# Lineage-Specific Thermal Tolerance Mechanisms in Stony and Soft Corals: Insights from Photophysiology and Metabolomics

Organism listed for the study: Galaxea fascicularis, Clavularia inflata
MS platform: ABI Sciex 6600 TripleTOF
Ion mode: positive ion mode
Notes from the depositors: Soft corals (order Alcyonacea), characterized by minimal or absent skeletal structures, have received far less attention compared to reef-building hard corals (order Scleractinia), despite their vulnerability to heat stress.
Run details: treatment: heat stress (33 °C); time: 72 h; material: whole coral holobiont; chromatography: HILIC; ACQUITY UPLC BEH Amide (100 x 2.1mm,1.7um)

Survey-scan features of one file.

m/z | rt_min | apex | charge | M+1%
112.062 | 10.08 | 5.7e6 | - | -
562.374 | 10.10 | 2.7e6 | 1 | 36
297.185 | 10.10 | 2.0e6 | 1 | 23
299.201 | 10.10 | 1.6e6 | 1 | 22
315.195 | 10.10 | 9.2e5 | - | -
126.078 | 10.12 | 1.2e7 | - | -
583.340 | 10.13 | 9.4e5 | 1 | 40
600.365 | 10.14 | 1.1e6 | 1 | 44
144.102 | 10.18 | 1.3e6 | - | -
112.062 | 10.19 | 6.2e6 | - | -
126.078 | 10.20 | 1.3e7 | - | -
796.622 | 10.20 | 2.0e6 | - | -
298.274 | 10.20 | 2.0e6 | 1 | 18
800.604 | 10.20 | 2.0e6 | - | -
320.256 | 10.20 | 1.4e6 | - | -
280.263 | 10.20 | 1.3e6 | - | -
274.274 | 10.20 | 1.0e6 | - | -
151.035 | 10.22 | 2.3e6 | - | -
111.067 | 10.26 | 1.0e7 | - | -
128.954 | 10.26 | 1.2e6 | - | -
112.062 | 10.43 | 6.2e6 | - | -
207.017 | 10.43 | 9.2e5 | - | -
95.060 | 10.45 | 1.2e7 | - | -
165.991 | 10.51 | 1.0e6 | - | -
140.986 | 10.65 | 1.3e6 | - | -
112.062 | 10.95 | 6.5e6 | - | -
112.062 | 11.30 | 7.2e6 | - | -
111.067 | 11.33 | 1.3e7 | - | -
112.062 | 11.58 | 7.2e6 | - | -
112.062 | 11.78 | 6.6e6 | - | -
112.062 | 11.83 | 6.9e6 | - | -
112.062 | 11.89 | 6.7e6 | - | -
